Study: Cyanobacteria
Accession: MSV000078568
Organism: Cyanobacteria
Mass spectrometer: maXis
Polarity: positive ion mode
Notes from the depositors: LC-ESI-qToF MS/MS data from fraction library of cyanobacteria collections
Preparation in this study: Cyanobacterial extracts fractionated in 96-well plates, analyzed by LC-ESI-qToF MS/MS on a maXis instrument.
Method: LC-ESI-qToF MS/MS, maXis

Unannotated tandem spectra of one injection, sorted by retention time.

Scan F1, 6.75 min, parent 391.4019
153.8238 (61), 167.0335 (55), 175.1343 (53), 197.0272 (57), 222.1148 (53), 253.0706 (58), 253.9355 (66), 273.1758 (67), 279.1909 (53), 297.9178 (58), 305.0697 (54), 317.1284 (61), 319.1859 (61), 325.1526 (63), 331.9249 (57), 345.0265 (57), 345.1965 (88), 350.1758 (68), 365.1943 (64), 380.6602 (75), 389.1655 (84), 389.2099 (100)

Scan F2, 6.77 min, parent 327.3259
145.8473 (18), 151.1429 (21), 166.0874 (20), 171.1101 (20), 193.1942 (18), 198.1374 (23), 209.1339 (18), 211.1011 (19), 215.1242 (18), 225.1856 (19), 241.8926 (20), 250.0405 (18), 253.1194 (38), 263.8989 (17), 267.2082 (100), 268.2152 (48), 284.9487 (21), 293.2100 (33), 304.0866 (20), 308.1774 (19), 313.2563 (19), 325.1524 (51)

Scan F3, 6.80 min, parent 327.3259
99.9308 (25), 123.1154 (23), 149.0928 (24), 179.8104 (23), 197.9697 (22), 208.0853 (22), 211.1506 (23), 221.8185 (25), 240.7493 (23), 263.9123 (22), 267.2066 (100), 271.0129 (25), 276.0381 (22), 277.0308 (22), 280.1161 (25), 283.1717 (23), 285.2729 (23), 286.3060 (41), 299.1350 (22), 304.0871 (25), 325.1526 (97), 325.2784 (23)

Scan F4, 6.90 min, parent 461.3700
257.2222 (4), 339.1337 (4), 356.1168 (100), 357.1206 (31), 358.1169 (15), 359.1258 (3)

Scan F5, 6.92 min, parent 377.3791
99.9626 (9), 106.9504 (9), 146.0375 (10), 149.9346 (9), 211.1332 (9), 214.8358 (9), 223.1298 (46), 224.1316 (9), 231.9970 (10), 236.1314 (9), 249.1412 (11), 250.1448 (10), 261.1461 (15), 267.1850 (16), 270.7116 (10), 279.1547 (100), 280.1526 (21), 357.1217 (12), 360.2604 (9), 370.0399 (10), 372.7118 (9), 375.0905 (9)

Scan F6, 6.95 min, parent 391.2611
149.0239 (60), 167.0275 (54), 205.0793 (48), 209.0536 (68), 212.1318 (46), 247.2076 (49), 251.1055 (50), 253.1149 (57), 253.1845 (54), 271.8520 (63), 275.1611 (55), 277.2062 (52), 282.8991 (45), 325.1946 (46), 349.1765 (46), 349.2306 (48), 350.1870 (100), 350.8799 (46), 372.1210 (51), 389.1730 (98), 389.2357 (67), 389.3630 (49)

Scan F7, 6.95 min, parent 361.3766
151.0061 (6), 158.9623 (6), 190.0844 (8), 212.1202 (6), 286.2975 (15), 294.1279 (6), 299.1934 (6), 301.2033 (6), 307.1132 (6), 307.1428 (5), 323.1882 (6), 359.2171 (100)

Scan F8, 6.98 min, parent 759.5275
169.1663 (7), 277.1454 (8), 288.9163 (8), 335.1593 (8), 339.1748 (8), 345.2373 (8), 390.9825 (8), 391.1077 (100), 391.2078 (7), 391.2375 (8), 391.2895 (8), 392.1042 (23), 428.2491 (8), 434.2947 (8), 471.6654 (9), 482.5879 (9), 560.3490 (7), 621.0721 (7), 648.7219 (7), 681.2726 (9), 695.2472 (7), 712.7914 (9)

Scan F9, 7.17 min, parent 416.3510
90.0202 (20), 129.0643 (25), 131.0818 (33), 222.9357 (21), 262.9222 (20), 273.1905 (21), 277.9305 (24), 278.2059 (27), 298.1495 (21), 299.2707 (21), 301.2133 (23), 330.8940 (23), 338.6744 (21), 349.7679 (23), 350.8906 (23), 355.0872 (20), 356.1611 (100), 357.1603 (40), 370.8837 (21), 383.3608 (20), 399.8192 (29), 414.1942 (20)

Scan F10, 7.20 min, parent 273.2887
69.9405 (74), 98.1048 (64), 123.1171 (40), 124.1193 (44), 129.0149 (46), 131.0845 (49), 133.0970 (43), 139.1349 (49), 149.1286 (45), 152.8868 (49), 158.9642 (44), 184.2176 (48), 190.7977 (58), 194.1931 (48), 204.0853 (56), 212.0093 (56), 229.2115 (48), 230.2225 (100), 250.1564 (43), 251.0825 (41), 270.7760 (39), 271.1592 (51)

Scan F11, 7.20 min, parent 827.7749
160.9675 (4), 271.1133 (4), 273.1771 (3), 281.1336 (7), 327.1386 (4), 361.2336 (5), 365.1939 (14), 366.1927 (7), 389.1666 (3), 423.1075 (4), 425.2144 (100), 426.1746 (4), 426.2145 (37), 427.2177 (5), 427.2607 (4), 440.1513 (4), 493.2092 (4), 523.3663 (5), 527.4530 (4), 599.3006 (4), 732.3489 (4), 756.5570 (5)

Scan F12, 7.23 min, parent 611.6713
136.0528 (5), 273.1762 (19), 274.1804 (12), 285.1871 (5), 292.9717 (5), 303.1979 (5), 312.0739 (7), 321.7477 (5), 326.1924 (5), 345.1775 (11), 359.2105 (7), 361.2340 (100), 362.2345 (26), 363.2383 (8), 376.2119 (6), 381.3238 (5), 383.2184 (6), 386.2472 (5), 403.2501 (6), 409.1482 (7), 435.2149 (5), 575.3027 (5)

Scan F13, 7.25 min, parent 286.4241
126.8813 (24), 153.0543 (29), 174.1057 (23), 180.0661 (28), 183.1175 (28), 193.1910 (24), 209.1134 (23), 240.3010 (27), 253.1079 (24), 259.9727 (20), 266.1985 (59), 267.1611 (100), 267.2905 (31), 268.1337 (27), 268.2950 (26), 275.2047 (21), 284.7131 (27)

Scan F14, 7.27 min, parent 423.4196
99.0850 (12), 119.0867 (13), 143.0825 (12), 155.0863 (13), 173.1318 (11), 185.1281 (13), 253.1918 (26), 267.1607 (12), 285.1649 (12), 295.2239 (13), 335.1660 (12), 340.1827 (12), 349.1757 (100), 350.1770 (30), 365.2830 (21), 371.4414 (15), 381.2811 (12), 381.6892 (12), 383.2936 (13), 391.3636 (13), 408.2926 (13), 408.3328 (14)

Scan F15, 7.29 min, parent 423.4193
109.1041 (7), 121.1035 (6), 146.1000 (5), 157.0988 (10), 159.1180 (5), 161.1327 (5), 163.1187 (5), 189.1634 (4), 218.1706 (4), 220.9303 (7), 227.9445 (5), 262.8660 (4), 265.1519 (6), 277.0737 (6), 279.7666 (4), 349.1766 (100), 350.1792 (40), 365.1949 (7), 365.2815 (11), 375.1907 (5), 379.2254 (8), 383.2938 (6)

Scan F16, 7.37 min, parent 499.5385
157.0996 (13), 185.1293 (13), 226.9491 (55), 268.1927 (14), 273.1745 (34), 294.9368 (14), 316.2144 (14), 351.9014 (15), 354.9839 (17), 355.2602 (19), 367.6620 (17), 383.2440 (18), 403.1423 (16), 420.1380 (15), 422.2697 (14), 427.1085 (15), 439.2815 (100), 440.2878 (28), 441.2931 (14), 445.2516 (20), 459.3447 (20), 465.3462 (14)

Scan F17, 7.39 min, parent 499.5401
157.1006 (48), 159.1272 (46), 174.1055 (46), 202.8788 (45), 226.9515 (65), 232.1263 (43), 253.1835 (41), 273.1740 (45), 273.2010 (45), 274.1838 (52), 288.9252 (53), 340.1892 (42), 341.2433 (92), 344.8773 (51), 358.1505 (41), 387.8630 (43), 439.2851 (100), 440.2827 (79), 456.2087 (42), 496.2834 (46), 496.5732 (52), 497.2945 (67)

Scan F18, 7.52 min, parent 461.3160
140.0657 (8), 221.0947 (8), 231.9715 (8), 251.7605 (10), 273.1843 (8), 288.1948 (8), 288.9824 (9), 356.1175 (18), 357.1209 (9), 363.2710 (8), 379.1352 (9), 385.1485 (10), 401.1079 (100), 402.1080 (20), 403.1038 (92), 404.1046 (10), 419.1231 (12), 419.6757 (9), 421.1122 (17), 425.3468 (11), 428.0863 (8), 459.3479 (9)

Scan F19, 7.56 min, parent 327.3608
101.0055 (40), 116.9696 (41), 145.0671 (45), 162.9758 (50), 176.1412 (41), 178.9437 (42), 195.1236 (36), 198.9586 (41), 231.9144 (41), 244.8972 (40), 253.1205 (45), 272.8725 (37), 281.1452 (43), 285.2823 (43), 285.8539 (37), 286.3060 (74), 287.0885 (41), 289.8801 (36), 293.1859 (36), 303.1984 (50), 305.1279 (36), 325.2101 (100)

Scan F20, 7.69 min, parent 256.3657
134.1048 (76), 150.1343 (82), 161.0968 (95), 178.9881 (79), 194.9351 (84), 195.9142 (69), 202.9850 (77), 207.1274 (82), 212.1636 (77), 214.9114 (73), 216.2261 (63), 217.0784 (76), 219.2032 (65), 220.1794 (74), 224.0495 (77), 226.9989 (71), 235.8680 (65), 236.9449 (71), 240.2583 (69), 241.2649 (63), 245.1407 (100), 251.7585 (63)

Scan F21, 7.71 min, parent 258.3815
107.0839 (9), 122.0598 (10), 136.1215 (9), 138.9803 (12), 146.0155 (9), 149.0655 (9), 162.0020 (8), 165.1604 (8), 169.0884 (8), 186.9858 (9), 192.9314 (10), 197.9413 (9), 199.1301 (8), 207.1740 (10), 216.1147 (11), 217.9850 (10), 218.1525 (9), 219.1058 (9), 226.1480 (13), 239.1552 (8), 256.1787 (8), 256.2610 (100)

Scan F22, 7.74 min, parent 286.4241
105.0694 (60), 107.8906 (47), 123.1218 (67), 220.9358 (73), 240.1040 (79), 258.9539 (56), 268.2960 (40), 284.1129 (56), 284.2919 (100), 284.3391 (81)

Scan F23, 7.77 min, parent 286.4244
153.9001 (42), 177.1624 (47), 207.1044 (36), 220.9330 (41), 262.8945 (54), 263.0591 (43), 267.1608 (30), 283.1344 (52), 284.2940 (100)

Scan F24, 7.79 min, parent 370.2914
107.0489 (11), 118.0483 (10), 177.0651 (10), 190.0896 (10), 221.0807 (17), 232.0784 (13), 279.9490 (11), 310.1208 (56), 311.0904 (12), 311.1266 (17), 312.0915 (10), 312.1266 (11), 327.2235 (18), 333.7031 (11), 338.1152 (100), 339.1199 (17), 340.1268 (15), 348.8694 (11), 353.3399 (12), 367.2386 (24), 367.2844 (11), 368.2387 (55)

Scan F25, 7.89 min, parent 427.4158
122.0601 (28), 127.0072 (30), 140.0500 (26), 161.1272 (30), 207.0217 (36), 220.9332 (59), 226.9485 (100), 233.1592 (28), 269.9950 (30), 288.9193 (49), 298.0037 (26), 315.1211 (28), 322.1589 (33), 329.9449 (33), 355.8361 (28), 356.1214 (28), 371.1544 (35), 378.8224 (36), 385.1888 (30), 385.3021 (29), 391.3092 (30), 425.2441 (33)

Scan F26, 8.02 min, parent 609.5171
163.1053 (43), 196.1309 (57), 213.0449 (38), 226.9491 (46), 278.1867 (38), 284.1222 (43), 293.0323 (54), 398.1786 (43), 439.8674 (42), 451.8713 (37), 475.2094 (86), 477.2242 (52), 487.2306 (37), 503.2348 (50), 515.2480 (100), 516.2526 (50), 517.2234 (38), 521.2502 (44), 550.2568 (65), 572.2509 (37), 577.2665 (51), 592.2458 (90)

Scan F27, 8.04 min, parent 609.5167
182.0824 (34), 283.2178 (40), 421.2304 (32), 430.9040 (28), 433.2078 (36), 464.8995 (30), 476.2217 (71), 479.2659 (33), 486.2128 (32), 486.2212 (32), 499.2221 (31), 504.2561 (36), 515.2525 (38), 516.2670 (31), 519.2644 (40), 521.2462 (32), 535.2328 (32), 548.2236 (36), 550.2554 (100), 559.2311 (58), 591.2684 (38), 592.2561 (45)

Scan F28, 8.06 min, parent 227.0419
97.1023 (40), 98.0990 (45), 107.0818 (35), 115.9585 (35), 122.0465 (51), 125.9663 (37), 126.9531 (41), 127.8875 (39), 131.0026 (61), 138.1767 (38), 145.9280 (72), 149.0122 (37), 150.0682 (38), 158.9652 (68), 163.9359 (100), 174.0979 (43), 184.0883 (42), 187.9583 (40), 202.1231 (53), 204.9655 (39), 204.9990 (43), 222.0935 (36)

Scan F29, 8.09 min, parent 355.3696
110.0278 (23), 173.1253 (22), 211.0083 (24), 220.1348 (26), 221.1476 (21), 226.9553 (26), 251.0072 (25), 256.1658 (23), 262.9072 (21), 288.9212 (20), 306.2345 (27), 309.1245 (21), 311.3254 (25), 313.1820 (29), 313.2877 (21), 321.2371 (22), 325.2155 (22), 326.1491 (28), 339.2253 (22), 352.2447 (22), 353.1347 (24), 353.2694 (100)

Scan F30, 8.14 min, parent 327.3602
107.9483 (63), 112.0722 (57), 115.0535 (47), 123.1127 (53), 139.9765 (44), 142.1223 (44), 199.1438 (52), 208.9925 (46), 213.1060 (52), 221.2268 (48), 222.1082 (51), 233.2223 (46), 243.8986 (53), 246.1849 (43), 265.1521 (52), 267.1570 (48), 277.2253 (55), 285.8356 (47), 286.3055 (100), 303.2850 (46), 303.8223 (46), 325.1649 (94)

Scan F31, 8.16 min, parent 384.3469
232.9248 (28), 236.2070 (33), 254.2015 (34), 272.0702 (52), 273.0636 (36), 275.1621 (28), 286.7989 (32), 298.9210 (37), 301.8910 (34), 303.0394 (33), 303.8748 (30), 315.8676 (30), 324.3262 (47), 327.2274 (100), 328.2360 (32), 330.3311 (28), 337.1213 (44), 343.2098 (36), 356.1508 (32), 367.3391 (50), 370.4563 (32), 382.3074 (45)

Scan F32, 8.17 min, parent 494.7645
189.1689 (25), 192.0783 (23), 220.9298 (57), 226.9478 (100), 259.0722 (31), 268.2969 (24), 278.1275 (27), 284.2771 (24), 285.0459 (32), 288.9212 (88), 307.3603 (28), 335.2169 (31), 345.2292 (38), 356.9097 (40), 384.1959 (55), 423.2842 (30), 424.8960 (45), 428.8785 (31), 429.8227 (23), 430.2147 (30), 433.3488 (33), 442.1917 (34)

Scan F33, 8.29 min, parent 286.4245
158.9544 (94), 172.0561 (94), 186.1241 (100), 217.8527 (82), 220.9261 (56), 263.7402 (78), 284.3385 (100)

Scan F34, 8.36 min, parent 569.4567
76.0252 (32), 134.1048 (38), 223.1718 (28), 226.9516 (100), 243.1478 (35), 269.2858 (35), 270.9865 (30), 292.7439 (31), 351.1035 (27), 362.9266 (87), 364.2101 (43), 415.2989 (30), 430.9127 (42), 431.8017 (29), 437.2270 (30), 443.8677 (28), 478.4482 (29), 499.8440 (31), 502.9808 (42), 503.7532 (33), 529.7834 (29), 567.3085 (37)

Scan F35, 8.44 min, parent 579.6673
137.1286 (5), 151.9683 (5), 221.2227 (5), 222.2272 (5), 286.1389 (6), 301.1718 (5), 301.2101 (100), 302.0841 (5), 302.1360 (5), 302.2131 (33), 303.2136 (6), 333.2525 (5), 338.2440 (5), 351.2372 (6), 352.2038 (4), 404.0737 (5), 443.2762 (5), 446.9116 (5), 560.2490 (5), 576.3531 (6), 576.8787 (6), 577.3472 (5)

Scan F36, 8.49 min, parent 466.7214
95.0833 (40), 168.9405 (44), 211.0224 (49), 212.0991 (37), 300.8880 (47), 301.2103 (83), 318.1947 (58), 328.9142 (45), 342.1556 (46), 361.1544 (38), 369.2027 (38), 371.2487 (40), 372.0774 (38), 387.1698 (39), 397.2064 (38), 399.2101 (100), 401.3175 (40), 413.3523 (38), 424.1493 (42), 442.1443 (40), 455.3124 (46), 464.1568 (39)

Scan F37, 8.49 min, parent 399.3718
135.1109 (41), 144.9799 (43), 149.9900 (34), 161.0356 (43), 169.1009 (47), 178.1140 (38), 196.1281 (33), 206.0085 (38), 244.0320 (36), 252.8734 (34), 266.1680 (36), 295.1881 (48), 299.1647 (37), 301.2090 (100), 302.2160 (51), 313.1990 (42), 315.1663 (37), 326.7130 (37), 333.1827 (43), 357.1830 (34), 386.7040 (34), 397.2365 (38)

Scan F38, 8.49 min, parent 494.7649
104.9590 (97), 178.9888 (63), 215.1178 (66), 240.0571 (71), 242.2913 (100), 243.0880 (63), 288.9151 (87), 295.1959 (56), 300.2119 (63), 301.2022 (58), 361.3246 (63), 367.2187 (85), 374.7420 (66), 384.4612 (85), 426.1621 (61), 427.1444 (58), 430.8000 (68), 431.1594 (73), 445.9688 (61), 457.1443 (82), 459.3380 (61), 493.1913 (77)

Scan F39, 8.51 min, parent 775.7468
399.2097 (100), 400.2101 (27), 401.2062 (12), 402.2097 (3)

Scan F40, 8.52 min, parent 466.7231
100.0717 (23), 165.0628 (22), 180.0499 (25), 195.1207 (26), 205.1555 (22), 282.2270 (24), 291.0940 (25), 313.2083 (16), 314.2000 (22), 324.8849 (27), 336.0146 (25), 341.2581 (20), 351.8446 (22), 369.3763 (26), 399.2086 (100), 400.2162 (45), 401.2054 (28), 425.1532 (22), 426.3512 (22), 432.8759 (31), 440.8904 (21)

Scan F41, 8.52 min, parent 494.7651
118.1183 (14), 226.9535 (17), 242.2810 (13), 270.3112 (15), 282.9596 (16), 288.9204 (18), 289.9341 (22), 356.9090 (15), 362.9264 (16), 367.1311 (23), 373.1606 (15), 399.2089 (100), 400.2159 (13), 407.1988 (16), 412.3264 (15), 431.1791 (15), 455.3040 (18), 459.1632 (19), 462.9873 (20)

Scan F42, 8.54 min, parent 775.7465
399.2104 (100), 400.2126 (28), 401.2070 (14), 402.2118 (5)

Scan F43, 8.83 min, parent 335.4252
129.9890 (53), 137.1311 (62), 144.0865 (54), 190.9000 (60), 214.9118 (44), 223.9482 (100), 235.0284 (54), 235.1290 (57), 239.0108 (53), 240.2306 (59), 257.2406 (85), 277.2856 (71), 292.2538 (60), 310.9644 (73), 312.2289 (57), 313.2070 (59), 321.1309 (60), 331.2254 (66), 332.2112 (60), 333.1486 (63), 333.2037 (53), 333.3197 (73)

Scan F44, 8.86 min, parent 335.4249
110.0699 (98), 135.0514 (67), 184.8889 (84), 195.0968 (89), 223.1543 (73), 226.0409 (71), 294.2375 (65), 295.1916 (69), 300.2272 (100), 304.0942 (71), 305.9709 (75), 318.8747 (75), 321.3098 (64), 333.1445 (82), 333.1810 (76), 333.2171 (69), 333.2426 (98), 333.3315 (84)

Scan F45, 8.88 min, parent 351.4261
44.9010 (36), 84.8800 (46), 100.0702 (35), 116.0787 (29), 124.0490 (37), 136.9962 (38), 138.9760 (33), 158.9599 (29), 189.1237 (39), 207.1707 (37), 245.1909 (33), 250.2110 (31), 254.1768 (37), 302.2596 (68), 303.2624 (100), 304.2682 (48), 308.1990 (33), 312.1626 (36), 327.8773 (35), 331.2994 (33), 336.2497 (31), 349.1842 (97)

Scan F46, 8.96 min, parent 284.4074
97.0993 (82), 111.9860 (69), 129.0853 (58), 136.0101 (79), 149.1459 (81), 158.1126 (54), 169.1866 (60), 177.1543 (60), 186.1839 (57), 188.0184 (57), 213.9961 (56), 214.9111 (56), 218.9379 (57), 227.1995 (62), 237.8092 (61), 250.0467 (61), 268.0395 (72), 270.1841 (72), 270.2724 (60), 271.0385 (68), 273.1194 (57), 282.2727 (100)

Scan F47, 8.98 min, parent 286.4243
127.1437 (8), 135.1157 (9), 154.9211 (8), 160.9904 (8), 184.2124 (8), 184.8873 (8), 190.9051 (9), 195.0681 (8), 220.9289 (21), 221.9452 (7), 227.0134 (11), 238.7581 (7), 247.2517 (8), 265.0408 (10), 268.2968 (8), 269.2950 (8), 284.2366 (7), 284.2922 (100), 284.3347 (12)

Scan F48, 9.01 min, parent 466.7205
77.9404 (44), 158.9572 (30), 242.2822 (100), 243.2874 (35), 264.9669 (30), 303.1056 (41), 311.1996 (32), 314.8363 (36), 320.8671 (35), 330.9032 (31), 367.2010 (41), 376.4093 (36), 379.2444 (34), 392.3725 (33), 393.0783 (33), 394.2193 (42), 398.8434 (31), 401.0958 (39), 439.4350 (33), 443.2097 (34), 460.2057 (38), 461.2009 (32)

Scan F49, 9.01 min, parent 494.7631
160.0957 (71), 215.1449 (64), 226.9488 (100), 226.9719 (83), 268.1246 (65), 270.3088 (58), 288.9313 (68), 320.8636 (70), 362.9238 (99), 382.3119 (53), 451.1625 (61), 480.2405 (62), 492.5116 (64), 493.2329 (61)

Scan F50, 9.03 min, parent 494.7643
125.1280 (31), 135.0626 (30), 158.9645 (42), 222.9455 (27), 226.9506 (57), 242.2840 (27), 270.3106 (33), 288.9214 (100), 306.2798 (34), 356.9084 (45), 362.9156 (24), 371.2610 (31), 425.1449 (26), 430.5160 (24), 491.2984 (25)

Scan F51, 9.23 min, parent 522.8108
52.9787 (64), 185.1334 (58), 220.9282 (58), 270.3089 (65), 292.9048 (74), 319.0776 (67), 320.8608 (72), 321.8632 (69), 360.8804 (60), 366.3328 (63), 387.0778 (60), 387.8651 (63), 395.7266 (79), 480.8409 (81), 508.9338 (67), 511.3203 (67), 515.8839 (63), 519.3471 (63), 519.4061 (68), 519.8234 (81), 520.5826 (100), 520.8265 (69)

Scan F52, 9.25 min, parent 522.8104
214.1493 (63), 226.9464 (52), 226.9674 (48), 239.1139 (48), 240.9049 (58), 247.1465 (60), 261.1858 (55), 267.0844 (58), 270.3070 (52), 276.9658 (59), 302.0825 (61), 318.1653 (49), 318.8685 (52), 385.2461 (55), 388.8547 (100), 456.8281 (72), 481.7236 (54), 501.3588 (61), 520.4733 (53), 520.5789 (57), 520.7576 (52), 521.2590 (59)

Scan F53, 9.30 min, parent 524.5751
156.9879 (6), 226.9525 (5), 243.9443 (4), 274.7780 (4), 320.8651 (5), 335.2153 (4), 338.0995 (4), 341.3012 (4), 376.8781 (4), 381.2830 (4), 388.8555 (5), 390.8539 (5), 395.7274 (5), 406.8684 (4), 413.1903 (4), 430.9206 (5), 445.3081 (5), 456.8361 (10), 513.8713 (5), 521.3251 (4), 521.8772 (5), 522.5964 (100)

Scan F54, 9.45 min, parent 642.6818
174.9490 (32), 226.9520 (100), 238.9050 (33), 243.1526 (39), 243.9414 (40), 278.2193 (39), 288.9134 (51), 380.8793 (36), 389.3294 (32), 479.9091 (33), 504.8541 (32), 507.1458 (32), 508.1680 (39), 537.3276 (36), 573.3975 (33), 577.3544 (38), 606.3981 (41), 607.1726 (35), 631.4106 (36), 639.9437 (32), 640.4374 (76), 640.9556 (61)

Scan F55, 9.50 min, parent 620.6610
188.0971 (36), 216.9192 (52), 226.9581 (74), 262.1295 (36), 263.1163 (37), 288.9386 (36), 328.9753 (48), 362.9220 (45), 399.9512 (38), 435.2220 (38), 494.2964 (45), 522.6240 (57), 543.7263 (38), 584.3568 (38), 584.8619 (38), 602.9005 (38), 609.9222 (83), 617.4272 (100), 618.0527 (50), 618.3870 (41), 618.4240 (56), 618.9332 (43)

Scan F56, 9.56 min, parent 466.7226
214.2554 (49), 240.2636 (64), 242.2825 (60), 304.6868 (67), 317.2943 (78), 326.2245 (57), 331.9168 (73), 338.7672 (75), 340.7662 (54), 341.3137 (63), 351.8749 (75), 361.4272 (100), 375.3167 (60), 427.6794 (54), 430.7965 (70), 463.7760 (57)

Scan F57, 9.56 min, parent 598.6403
133.0971 (62), 175.0970 (59), 216.9226 (55), 226.9487 (66), 236.1274 (53), 279.0573 (54), 289.1388 (65), 336.0041 (58), 344.7707 (55), 347.2246 (57), 352.7975 (61), 364.2093 (61), 431.2386 (58), 499.1980 (59), 553.4072 (73), 562.8514 (58), 565.1859 (65), 593.0484 (54), 595.3725 (76), 595.9448 (100), 596.4113 (58), 596.9119 (69)

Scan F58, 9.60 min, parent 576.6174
158.9635 (66), 174.0294 (39), 183.2036 (35), 200.9534 (37), 226.9494 (65), 232.1325 (34), 288.9261 (37), 294.0347 (34), 321.2083 (38), 364.7103 (36), 374.9039 (37), 379.1889 (36), 386.3755 (39), 440.2556 (34), 442.8808 (44), 507.1321 (35), 522.0970 (35), 526.9961 (35), 565.3934 (49), 565.9052 (34), 573.9045 (79), 574.3968 (100)

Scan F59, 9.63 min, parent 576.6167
174.9469 (34), 224.9016 (25), 226.9495 (48), 285.8087 (27), 288.9256 (25), 288.9662 (39), 314.7437 (26), 321.1836 (33), 362.9229 (27), 366.9141 (33), 371.1587 (31), 439.1544 (26), 442.7940 (36), 467.0168 (32), 529.9928 (31), 551.2232 (30), 565.3898 (27), 565.8882 (38), 573.4154 (58), 573.9097 (41), 574.4081 (100), 574.9059 (28)

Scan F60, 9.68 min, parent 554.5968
144.0763 (65), 177.1194 (49), 210.1098 (53), 216.9221 (49), 226.9510 (97), 235.1281 (44), 281.9059 (47), 365.8089 (46), 386.0700 (44), 420.8847 (44), 442.5294 (51), 472.9517 (44), 531.3532 (50), 534.4998 (46), 543.3682 (50), 543.8608 (49), 550.8812 (47), 551.3156 (45), 551.8883 (100), 552.3486 (75), 552.3878 (58), 552.8844 (57)
